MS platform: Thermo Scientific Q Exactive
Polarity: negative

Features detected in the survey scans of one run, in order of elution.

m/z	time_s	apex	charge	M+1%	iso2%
329.086	155	2.0e5	-	-	-
461.290	155	6.6e5	1	43	-
417.594	155	4.5e5	1	28	-
687.577	155	3.5e5	-	-	-
133.992	155	3.2e5	-	-	-
217.144	155	2.5e5	-	-	-
311.222	155	2.4e5	-	-	-
187.134	155	2.2e5	-	-	-
163.113	155	1.9e5	-	-	-
237.092	155	1.7e5	-	-	-
445.316	155	1.6e5	-	-	-
115.040	156	9.2e5	-	-	-
485.385	156	7.7e5	-	-	-
178.844	156	4.3e5	-	-	-
242.056	156	3.3e5	-	-	-
483.368	156	2.7e5	-	-	-
147.012	156	2.5e5	-	-	-
243.053	156	2.3e5	-	-	-
182.825	156	2.1e5	-	-	-
227.165	156	1.7e5	-	-	-
437.289	156	5.7e5	1	34	-
515.431	156	3.4e5	-	-	-
542.242	156	3.1e5	-	-	-
159.066	156	2.9e5	-	-	-
447.041	156	2.7e5	-	-	-
532.275	156	2.5e5	-	-	-
463.306	156	2.2e5	-	-	-
144.975	156	2.2e5	-	-	-
188.035	156	2.1e5	-	-	-
669.163	156	1.9e5	-	-	-
287.140	156	1.8e5	-	-	-
413.018	156	6.7e5	-	-	-
585.509	156	5.7e5	1	42	-
438.229	156	5.5e5	-	-	-
180.842	156	4.7e5	-	-	-
246.992	156	3.9e5	-	-	-
393.301	156	3.0e5	-	-	-
343.149	156	2.9e5	-	-	-
501.415	156	2.5e5	-	-	-
359.047	156	2.2e5	-	-	-
371.065	156	2.0e5	-	-	-
226.024	156	2.0e5	-	-	-
181.091	156	1.8e5	-	-	-
160.843	156	1.5e5	-	-	-
300.080	156	1.4e5	-	-	-
299.080	157	9.6e5	-	-	-
153.092	157	6.8e5	-	-	-
415.016	157	6.2e5	1	15	-
416.310	157	4.6e5	-	-	-
215.015	157	3.5e5	-	-	-
417.589	157	2.7e5	-	-	-
445.042	157	2.5e5	-	-	-
301.077	157	2.2e5	-	-	-
335.222	157	2.0e5	-	-	-
475.328	157	1.9e5	-	-	-
228.160	157	1.8e5	-	-	-
569.336	157	4.9e5	1	36	-
429.195	157	4.0e5	-	-	-
719.567	157	3.0e5	-	-	-
402.293	157	1.8e5	-	-	-
510.252	157	9.4e5	-	-	-
365.117	157	8.1e5	-	-	-
372.275	157	6.7e5	1	34	-
389.527	157	6.0e5	-	-	-
193.052	157	2.6e5	-	-	-
225.031	157	2.3e5	-	-	-
237.149	157	2.2e5	-	-	-
387.274	157	1.8e5	-	-	-
241.063	158	7.7e5	-	-	-
660.550	158	4.1e5	-	-	-
100.986	158	3.7e5	-	-	-
259.075	158	3.1e5	-	-	-
96.009	158	2.3e5	-	-	-
663.368	158	2.0e5	-	-	-
225.150	158	1.7e5	-	-	-
270.928	158	9.8e5	-	-	-
390.541	158	7.4e5	-	-	-
510.288	158	5.7e5	-	-	-
289.101	158	4.9e5	-	-	-
191.108	158	3.6e5	-	-	-
390.054	158	3.3e5	-	-	-
239.176	158	2.9e5	-	-	-
667.533	158	2.1e5	-	-	-
118.041	158	2.0e5	-	-	-
282.096	158	1.9e5	-	-	-
97.450	158	1.9e5	-	-	-
427.321	158	1.8e5	-	-	-
720.571	158	1.8e5	-	-	-
554.315	158	6.8e5	1	40	-
267.090	158	5.5e5	-	-	-
371.281	158	4.6e5	-	-	-
415.202	158	3.8e5	-	-	-
164.035	158	3.0e5	-	-	-
489.306	158	2.6e5	-	-	-
450.177	158	2.3e5	-	-	-
453.203	158	2.3e5	-	-	-
199.061	158	1.5e5	-	-	-
532.367	158	8.1e5	1	26	-
390.535	158	4.8e5	-	-	-
463.116	158	3.9e5	-	-	-
771.504	158	3.1e5	1	51	-
511.256	158	3.0e5	-	-	-
529.256	158	3.0e5	-	-	-
403.190	158	2.7e5	-	-	-
475.196	158	2.1e5	-	-	-
459.331	158	2.0e5	-	-	-
141.020	158	1.6e5	-	-	-
259.118	158	1.5e5	-	-	-
560.398	158	1.5e5	-	-	-
117.019	159	7.2e5	-	-	-
393.267	159	6.7e5	-	-	-
804.497	159	6.5e5	1	25	-
509.289	159	4.9e5	-	-	-
496.123	159	3.9e5	-	-	-
161.009	159	3.6e5	-	-	-
156.001	159	3.5e5	-	-	-
141.092	159	3.3e5	-	-	-
127.004	159	3.1e5	-	-	-
130.944	159	2.7e5	-	-	-
616.294	159	1.8e5	-	-	-
347.037	159	1.6e5	-	-	-
531.272	159	6.0e5	-	-	-
297.047	159	4.7e5	-	-	-
444.186	159	1.9e5	-	-	-
460.206	159	1.8e5	-	-	-
315.058	159	1.7e5	-	-	-
166.051	159	1.6e5	-	-	-
331.264	159	1.4e5	-	-	-
508.275	159	7.0e5	-	-	-
304.614	159	4.6e5	-	-	-
831.526	159	1.6e5	-	-	-
291.163	159	1.4e5	-	-	-
744.477	160	8.4e5	1	31	-
200.075	160	7.7e5	-	-	-
449.173	160	7.2e5	-	-	-
494.126	160	4.6e5	-	-	-
461.118	160	4.1e5	-	-	-
472.893	160	3.6e5	-	-	-
107.050	160	3.0e5	-	-	-
434.276	160	3.0e5	-	-	-
473.555	160	3.0e5	-	-	-
396.087	160	2.6e5	-	-	-
401.327	160	2.5e5	-	-	-
373.045	160	2.2e5	-	-	-
228.205	160	2.2e5	-	-	-
447.063	160	2.0e5	-	-	-
119.976	160	1.6e5	-	-	-
459.202	160	8.0e5	-	-	-
133.066	160	5.4e5	-	-	-
887.421	160	5.2e5	-	-	-
144.111	160	3.1e5	-	-	-
473.542	160	2.7e5	-	-	-
156.998	160	2.1e5	-	-	-
451.169	160	2.0e5	-	-	-
175.097	160	1.6e5	-	-	-
187.097	160	1.4e5	-	-	-
344.157	160	1.3e5	-	-	-
163.076	160	9.6e5	1	13	-
461.348	160	9.0e5	1	29	-
85.029	160	4.9e5	-	-	-
126.017	160	4.3e5	-	-	-
347.244	160	2.4e5	-	-	-
337.167	160	1.9e5	-	-	-
355.149	160	1.7e5	-	-	-
243.196	160	1.6e5	-	-	-
481.254	160	1.5e5	-	-	-
80.965	160	1.5e5	-	-	-
250.993	160	1.4e5	-	-	-
227.129	160	1.4e5	-	-	-
309.134	160	1.3e5	-	-	-
349.669	160	1.3e5	-	-	-
313.119	161	8.5e5	1	19	-
149.061	161	6.7e5	-	-	-
145.087	161	5.2e5	-	-	-
145.050	161	5.0e5	-	-	-
213.149	161	3.3e5	-	-	-
313.238	161	2.9e5	-	-	-
423.175	161	2.1e5	-	-	-
306.127	161	2.1e5	-	-	-
219.102	161	1.9e5	-	-	-
335.152	161	1.8e5	-	-	-
173.118	161	1.8e5	-	-	-
141.021	161	1.6e5	-	-	-
621.400	161	1.5e5	-	-	-
172.991	161	1.5e5	-	-	-
150.002	161	1.4e5	-	-	-
202.051	161	1.3e5	-	-	-
83.014	161	3.7e5	-	-	-
406.244	161	3.5e5	-	-	-
100.946	161	2.1e5	-	-	-
199.134	161	2.1e5	-	-	-
97.029	161	1.8e5	-	-	-
479.110	161	1.3e5	-	-	-
229.144	161	1.3e5	-	-	-
136.991	161	1.3e5	-	-	-
87.045	161	6.9e5	-	-	-
115.921	161	4.6e5	-	-	-
251.201	161	3.0e5	-	-	-
888.425	161	3.0e5	-	-	-
132.045	161	1.8e5	-	-	-
425.173	161	1.8e5	-	-	-
229.108	161	1.8e5	-	-	-
389.092	161	1.7e5	-	-	-
285.207	161	1.6e5	-	-	-
239.129	161	1.5e5	-	-	-
477.113	161	1.4e5	-	-	-
375.202	161	1.3e5	-	-	-
252.884	161	1.2e5	-	-	-
269.212	161	7.3e5	1	17	-
333.228	161	4.8e5	-	-	-
397.186	161	4.8e5	-	-	-
264.008	161	2.8e5	-	-	-
483.273	161	2.6e5	-	-	-
349.167	161	2.5e5	-	-	-
315.196	161	2.3e5	-	-	-
215.092	161	2.0e5	-	-	-
212.129	161	1.5e5	-	-	-
556.331	161	1.4e5	-	-	-
118.918	161	1.3e5	-	-	-
404.273	162	7.2e5	-	-	-
280.127	162	4.9e5	-	-	-
343.249	162	4.6e5	-	-	-
107.050	162	3.8e5	-	-	-
453.221	162	3.0e5	-	-	-
429.012	162	1.9e5	-	-	-
267.072	162	1.6e5	-	-	-
243.123	162	1.6e5	-	-	-
419.301	162	1.4e5	-	-	-
122.024	162	1.2e5	-	-	-
641.210	162	1.2e5	-	-	-
305.096	162	4.0e5	-	-	-
105.046	162	3.8e5	-	-	-
109.041	162	3.7e5	-	-	-
91.030	162	2.6e5	-	-	-
92.025	162	1.9e5	-	-	-
431.009	162	1.9e5	-	-	-
412.081	162	1.9e5	-	-	-
127.040	162	1.8e5	-	-	-
214.145	162	1.3e5	-	-	-
208.043	162	7.5e5	-	-	-
373.296	162	7.1e5	1	25	-
436.291	162	3.6e5	-	-	-
455.220	162	2.7e5	-	-	-
385.178	162	2.7e5	-	-	-
472.881	162	2.6e5	-	-	-
114.020	162	2.1e5	-	-	-
180.038	162	2.1e5	-	-	-
376.114	162	1.6e5	-	-	-
111.020	162	1.4e5	-	-	-
213.113	162	1.2e5	-	-	-
434.320	163	8.4e5	1	20	-
315.254	163	8.2e5	1	22	-
445.186	163	5.3e5	1	26	-
262.620	163	4.4e5	2	31	-
162.056	163	4.3e5	-	-	-
260.083	163	3.5e5	-	-	-
269.610	163	3.4e5	-	-	-
165.055	163	2.5e5	-	-	-
192.078	163	1.5e5	-	-	-
199.061	163	1.5e5	-	-	-
667.190	163	5.2e5	1	37	-
186.103	163	1.8e5	-	-	-
351.218	163	1.6e5	-	-	-
160.083	163	1.5e5	-	-	-
188.075	163	4.2e5	-	-	-
136.040	163	3.5e5	-	-	-
217.042	163	3.5e5	-	-	-
448.174	163	2.9e5	-	-	-
305.120	163	2.4e5	-	-	-
465.104	163	2.3e5	-	-	-
155.071	163	2.2e5	-	-	-
467.102	163	2.1e5	-	-	-
163.896	163	2.1e5	-	-	-
848.382	163	1.5e5	-	-	-
355.167	163	1.5e5	-	-	-
611.246	163	1.3e5	-	-	-
135.045	164	8.0e5	-	-	-
336.159	164	4.1e5	-	-	-
424.189	164	3.3e5	2	32	-
422.680	164	1.7e5	-	-	-
127.076	164	1.7e5	-	-	-
201.113	164	1.9e5	-	-	-
254.058	165	1.7e5	-	-	-
82.041	165	1.3e5	-	-	-
329.097	165	4.2e5	2	30	-
509.123	165	3.7e5	1	27	-
594.241	165	3.1e5	-	-	-
491.358	165	9.0e5	1	29	-
423.688	165	6.0e5	-	-	-
96.977	165	2.5e5	-	-	-
166.040	165	2.0e5	-	-	-
131.071	165	1.7e5	-	-	-
336.661	165	1.6e5	-	-	-
149.009	165	1.6e5	-	-	-
226.061	165	1.3e5	-	-	-
198.113	166	1.2e5	-	-	-
431.337	166	3.6e5	1	27	-
299.120	166	2.2e5	-	-	-
95.980	166	3.5e5	-	-	-
297.614	166	2.2e5	-	-	-
167.038	166	1.7e5	-	-	-
329.190	167	4.6e5	1	17	-
405.286	167	3.8e5	1	30	-
93.034	167	3.6e5	-	-	-
466.302	167	2.0e5	-	-	-
188.905	167	1.4e5	-	-	-
359.207	167	1.3e5	-	-	-
455.316	167	1.3e5	-	-	-
237.077	167	7.0e5	-	-	-
231.992	167	2.5e5	-	-	-
483.233	167	2.2e5	-	-	-
265.633	167	2.1e5	-	-	-
461.311	167	1.9e5	-	-	-
485.230	167	1.7e5	1	44	-
363.147	167	1.7e5	-	-	-
156.005	167	1.4e5	-	-	-
160.077	167	2.4e5	-	-	-
385.093	167	1.5e5	-	-	-
76.970	168	4.2e5	-	-	-
215.165	168	1.7e5	-	-	-
130.095	168	1.3e5	-	-	-
137.024	168	2.5e5	-	-	-
268.080	168	1.2e5	-	-	-
267.114	168	1.4e5	-	-	-
175.025	169	2.7e5	-	-	-
108.022	169	1.7e5	-	-	-
162.112	169	1.3e5	-	-	-
153.076	169	1.7e5	-	-	-
421.259	170	6.8e5	1	26	-
146.025	170	5.2e5	-	-	-
81.046	170	4.5e5	-	-	-
488.247	170	4.0e5	1	30	-
277.155	170	3.4e5	-	-	-
154.014	170	2.2e5	-	-	-
577.374	170	1.8e5	-	-	-
579.390	170	1.4e5	-	-	-
100.004	170	6.7e5	-	-	-
151.040	170	4.5e5	-	-	-
478.227	170	3.5e5	1	30	-
461.751	170	2.4e5	2	38	-
264.073	170	2.3e5	-	-	-
448.216	170	2.3e5	1	30	-
174.059	170	2.1e5	-	-	-
534.250	170	1.4e5	-	-	-
356.157	170	1.3e5	-	-	-
313.238	170	2.7e5	-	-	-
514.648	170	2.1e5	-	-	-
490.264	170	1.5e5	-	-	-
340.185	170	1.3e5	-	-	-
265.127	171	2.5e5	-	-	-
167.035	171	1.7e5	-	-	-
94.030	171	1.6e5	-	-	-
461.249	171	4.3e5	1	21	-
96.045	171	3.8e5	-	-	-
86.025	171	3.5e5	-	-	-
185.118	171	1.8e5	-	-	-
462.233	171	1.6e5	-	-	-
299.026	171	1.5e5	-	-	-
580.256	171	1.3e5	-	-	-
446.201	171	2.7e5	1	22	-
187.134	172	6.2e5	1	11	-
513.918	172	2.8e5	-	-	-
194.057	172	2.2e5	-	-	-
513.910	172	3.7e5	-	-	-
132.057	172	2.2e5	-	-	-
107.036	172	2.1e5	-	-	-
82.030	172	2.0e5	-	-	-
536.265	172	2.0e5	-	-	-
113.061	172	1.9e5	-	-	-
82.041	172	1.7e5	-	-	-
408.964	172	1.4e5	-	-	-
410.962	172	1.4e5	-	-	-
392.034	172	1.3e5	-	-	-
264.625	172	6.1e5	-	-	-
514.658	172	3.8e5	1	23	-
150.056	172	3.4e5	-	-	-
99.045	172	2.4e5	-	-	-
361.223	172	2.4e5	-	-	-
166.062	172	2.1e5	-	-	-
437.171	172	1.5e5	-	-	-
122.025	172	1.4e5	-	-	-
110.025	172	1.3e5	-	-	-
367.212	172	1.3e5	-	-	-
391.192	173	7.5e5	1	28	-
184.025	173	5.9e5	-	-	-
171.103	173	5.0e5	-	-	-
140.035	173	5.0e5	-	-	-
514.667	173	2.7e5	-	-	-
121.031	173	2.2e5	-	-	-
270.617	173	2.2e5	-	-	-
297.170	173	1.3e5	-	-	-
264.631	173	5.4e5	-	-	-
513.901	173	2.9e5	-	-	-
452.173	173	2.0e5	-	-	-
359.166	173	2.0e5	-	-	-
906.483	173	2.0e5	1	48	-
450.176	173	1.7e5	-	-	-
185.082	173	1.5e5	-	-	-
243.171	173	1.3e5	-	-	-
101.061	173	9.4e5	-	-	-
